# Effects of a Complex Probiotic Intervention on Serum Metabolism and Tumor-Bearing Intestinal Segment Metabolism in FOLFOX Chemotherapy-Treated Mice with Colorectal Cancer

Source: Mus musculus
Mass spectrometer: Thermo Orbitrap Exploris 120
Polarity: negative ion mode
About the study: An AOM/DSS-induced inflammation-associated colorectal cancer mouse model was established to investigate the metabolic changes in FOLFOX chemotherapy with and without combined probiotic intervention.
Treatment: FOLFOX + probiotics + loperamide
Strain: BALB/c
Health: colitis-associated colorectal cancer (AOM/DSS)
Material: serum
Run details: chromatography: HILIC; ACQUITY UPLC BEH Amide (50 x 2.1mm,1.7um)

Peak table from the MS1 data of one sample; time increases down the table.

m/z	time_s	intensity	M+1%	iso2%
297.081	168	7.1e4	-	-
293.048	168	7.1e4	-	-
299.097	168	6.8e4	-	-
435.295	168	6.8e4	-	-
199.169	168	6.8e4	-	-
153.016	168	6.7e4	-	-
261.045	168	6.4e4	-	-
192.029	168	6.0e4	-	-
186.076	168	5.9e4	-	-
264.071	168	5.5e4	-	-
282.032	168	5.3e4	-	-
280.008	168	5.2e4	-	-
102.019	168	5.1e4	-	-
352.124	168	4.5e4	-	-
335.108	168	4.5e4	-	-
258.981	168	4.3e4	-	-
111.031	168	4.2e4	-	-
277.081	168	3.9e4	-	-
418.324	168	3.8e4	-	-
298.164	168	3.7e4	-	-
203.028	168	3.4e4	-	-
546.170	169	8.2e5	-	-
324.092	169	6.5e5	-	-
156.990	169	6.1e5	-	-
191.019	169	3.4e5	-	-
243.134	169	3.2e5	-	-
193.034	169	3.0e5	-	-
299.005	169	2.8e5	-	-
314.063	169	2.8e5	17	38
283.028	169	2.7e5	-	-
309.092	169	2.6e5	-	-
208.028	169	2.3e5	-	-
473.238	169	1.7e5	32	-
260.077	169	1.7e5	-	-
307.083	169	1.5e5	-	-
463.091	169	1.3e5	-	-
130.998	169	1.2e5	-	-
225.061	169	1.2e5	-	-
243.048	169	1.2e5	-	-
423.196	169	1.2e5	-	-
223.019	169	1.0e5	-	-
325.160	169	8.2e4	-	-
337.053	169	7.6e4	-	-
222.061	169	7.4e4	-	-
374.990	169	7.3e4	-	-
478.984	169	6.9e4	-	-
463.010	169	6.3e4	-	-
285.070	169	6.1e4	-	-
112.015	169	5.8e4	-	-
383.993	169	5.5e4	-	-
422.113	169	5.5e4	-	-
238.993	169	5.2e4	-	-
300.038	169	5.2e4	-	-
161.036	169	4.8e4	-	-
282.100	169	4.6e4	-	-
282.082	169	4.1e4	-	-
320.985	169	4.1e4	-	-
179.996	169	3.6e4	-	-
187.072	169	3.1e4	-	-
302.071	169	2.3e5	-	-
311.060	169	1.6e5	-	-
115.003	169	1.4e5	-	-
235.973	169	1.4e5	-	-
147.066	169	1.4e5	-	-
554.256	169	9.3e4	-	-
275.053	169	6.4e4	-	-
449.107	169	4.9e4	-	-
137.024	169	4.7e4	-	-
126.905	169	4.3e4	-	-
136.862	169	4.2e4	-	-
284.061	169	4.1e4	-	-
341.082	170	1.9e6	10	4
126.002	170	6.7e5	-	-
306.032	170	2.6e5	-	-
367.134	170	2.2e5	-	-
132.867	170	1.6e5	-	-
150.039	170	1.6e5	-	-
82.954	170	1.1e5	-	-
452.081	170	1.1e5	-	-
89.028	170	1.1e5	-	-
86.024	170	8.6e4	-	-
163.049	170	5.7e4	-	-
86.032	170	3.8e4	-	-
79.957	171	6.7e5	-	-
208.984	171	5.3e5	-	-
259.012	171	4.6e5	-	-
179.107	171	4.4e5	-	-
105.037	171	3.3e5	-	-
223.097	171	3.0e5	-	-
281.066	171	1.8e5	-	-
155.001	171	1.8e5	-	-
147.029	171	1.7e5	-	-
367.143	171	9.0e4	-	-
112.040	171	8.9e4	-	-
157.025	171	8.8e4	-	-
333.049	171	7.5e4	-	-
313.114	171	6.9e4	-	-
84.951	171	4.8e4	-	-
251.095	171	4.3e4	-	-
303.232	171	1.0e6	-	-
215.103	171	6.2e5	-	-
387.106	171	4.0e5	-	-
225.087	171	1.9e5	-	-
328.235	171	1.4e5	-	-
379.067	171	1.3e5	-	-
307.045	171	1.1e5	-	-
381.083	171	7.4e4	-	-
188.056	171	6.8e4	-	-
415.305	171	6.3e4	-	-
163.061	171	4.4e4	-	-
235.081	172	1.8e6	10	-
137.035	172	4.1e5	-	-
278.980	172	2.9e5	-	-
415.144	172	2.0e5	-	-
1019.081	172	1.5e5	-	-
1074.601	172	1.2e5	-	-
254.220	172	1.1e5	-	-
893.070	172	1.1e5	-	-
1023.084	172	1.1e5	-	-
956.077	172	1.1e5	108	-
285.270	172	8.4e4	-	-
331.011	172	7.2e4	-	-
413.289	172	7.0e4	-	-
207.043	172	6.9e4	-	-
395.098	172	6.5e4	-	-
110.024	172	4.6e4	-	-
1124.119	173	2.1e6	66	44
125.006	173	1.4e6	-	-
936.599	173	1.2e6	61	-
1061.612	173	9.1e5	74	-
811.585	173	8.0e5	76	-
874.593	173	7.6e5	61	-
374.035	173	5.8e5	-	-
1124.621	173	5.8e5	77	-
999.606	173	5.2e5	69	-
1186.626	173	5.1e5	100	-
812.085	173	3.3e5	69	-
97.122	173	1.7e5	-	-
266.018	173	1.7e5	-	-
253.107	173	1.6e5	-	-
83.231	173	1.4e5	-	-
1135.611	173	1.3e5	139	-
106.980	173	8.2e4	-	-
642.089	173	7.1e4	-	-
271.227	173	4.1e4	-	-
125.004	173	6.0e5	-	-
199.071	173	2.8e5	-	-
1197.618	173	1.8e5	72	-
1010.096	173	1.8e5	-	-
947.589	173	1.7e5	-	-
1144.097	173	1.6e5	64	-
474.108	173	1.6e5	-	-
81.953	173	1.4e5	-	-
1143.097	173	1.3e5	-	-
1073.106	173	1.1e5	-	-
388.109	173	6.2e4	-	-
351.097	173	5.1e4	-	-
332.078	174	6.0e5	11	-
286.059	174	5.0e5	-	-
771.059	174	3.8e5	-	-
896.071	174	3.3e5	36	38
166.028	174	3.3e5	-	-
411.982	174	3.2e5	-	-
646.046	174	2.9e5	-	-
1021.086	174	2.9e5	-	-
787.030	174	2.8e5	-	-
662.015	174	2.2e5	-	-
338.011	174	1.8e5	-	-
885.082	174	1.7e5	83	-
357.109	174	1.7e5	-	-
1147.101	174	1.2e5	-	-
789.027	174	1.2e5	-	-
99.045	174	1.0e5	-	-
195.050	174	9.6e4	-	-
539.000	174	9.2e4	-	-
617.132	174	8.9e4	-	-
166.017	174	7.9e4	-	-
894.069	174	7.8e4	-	-
1038.059	174	6.8e4	-	-
131.034	175	2.0e6	6	-
403.101	175	1.7e6	15	5
149.045	175	1.5e6	6	-
181.028	175	1.4e6	-	-
87.008	175	1.1e6	-	-
85.029	175	1.0e6	-	-
124.012	175	8.6e5	-	-
492.118	175	8.1e5	19	-
95.013	175	7.1e5	-	-
281.995	175	5.4e5	-	-
521.032	175	4.9e5	-	-
359.118	175	3.7e5	-	-
555.152	175	3.6e5	33	-
537.004	175	3.4e5	-	-
364.091	175	3.3e5	-	-
346.989	175	3.3e5	-	-
82.029	175	3.3e5	-	-
83.013	175	3.0e5	-	-
211.038	175	2.9e5	-	-
169.061	175	2.5e5	-	-
491.122	175	2.3e5	-	-
